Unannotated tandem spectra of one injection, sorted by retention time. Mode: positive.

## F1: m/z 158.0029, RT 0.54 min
78.9976/238
97.0080/536
106.9922/969
125.0026/999
158.0027/34

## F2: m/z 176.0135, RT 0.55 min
78.9976/108
97.0081/336
106.9924/742
125.0027/999
130.0082/25
148.0184/47
158.0029/359
166.0291/30
176.0134/119

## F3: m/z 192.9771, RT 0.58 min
83.9304/22
85.9458/20
97.0082/84
102.9484/23
107.9603/999
119.9509/33
125.0026/22
128.0193/31
129.0203/68
139.0291/27
146.9872/141
151.9498/301
164.9975/219
169.9601/163
174.9819/254

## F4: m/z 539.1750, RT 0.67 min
84.0814/5
102.0918/6
142.9386/12
164.9207/19
239.0863/10
265.1029/6
349.1829/15
393.2099/21
407.1887/7
419.2254/149
435.2225/5
459.2206/7
467.3484/15
481.2614/6
539.1756/999

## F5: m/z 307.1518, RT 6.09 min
81.0705/44
93.0704/49
95.0496/58
95.0860/44
99.0445/78
101.0601/81
107.0859/48
109.0652/53
120.0811/60
123.0807/44
149.0961/65
151.0755/49
191.1066/81
209.1170/102
227.1270/55
289.1427/76
289.1790/51
307.1511/999

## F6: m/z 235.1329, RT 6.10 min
93.0703/233
95.0860/232
105.0702/241
119.0858/348
121.0650/226
133.1013/265
147.1168/229
152.0832/386
157.1011/232
159.1169/320
161.0962/278
175.0754/295
175.1118/360
189.0910/348
189.1274/314
217.0862/437
217.1221/406
235.1306/999

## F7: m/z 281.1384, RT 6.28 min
81.0705/232
93.0704/225
95.0497/224
95.0861/245
99.0446/232
107.0860/257
109.0652/277
123.0807/266
161.0962/229
203.1068/272
217.1227/280
221.1172/322
235.1329/291
245.1176/252
245.1540/372
263.1282/440
263.1645/532
281.1372/999

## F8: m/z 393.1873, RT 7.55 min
81.0705/254
83.0498/196
93.0704/240
95.0497/265
95.0861/262
97.0653/254
99.0446/315
107.0860/253
109.0652/251
111.0444/215
113.0600/190
121.1014/209
123.0808/229
125.0600/200
135.0805/187
139.0755/215
153.0910/191
393.1885/999

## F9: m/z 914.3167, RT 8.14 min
83.0498/46
337.0235/408
393.0862/999
449.1488/483

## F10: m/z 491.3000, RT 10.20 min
79.0548/506
81.0705/561
93.0704/660
95.0496/471
95.0860/663
105.0704/740
107.0859/479
121.0650/999
147.1168/595
185.1325/785
203.1431/654
213.1275/663
231.1380/984
319.1540/592
395.2213/671
413.2322/974
431.2410/677
491.2979/785

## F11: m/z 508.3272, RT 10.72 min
93.0704/364
95.0496/393
95.0860/376
105.0704/388
113.0601/396
121.0651/557
121.1014/404
145.1013/459
147.1170/406
163.0755/383
163.1118/483
203.1432/557
245.1535/444
305.2113/508
377.2109/417
395.2225/609
455.2777/529
508.3336/999

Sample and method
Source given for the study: Lingulodinium
Instrument: Q Exactive
Material: sea spray aerosol (PPL extracted)
Method: positive mode
Setting: coastal pier, red tide bloom
Project: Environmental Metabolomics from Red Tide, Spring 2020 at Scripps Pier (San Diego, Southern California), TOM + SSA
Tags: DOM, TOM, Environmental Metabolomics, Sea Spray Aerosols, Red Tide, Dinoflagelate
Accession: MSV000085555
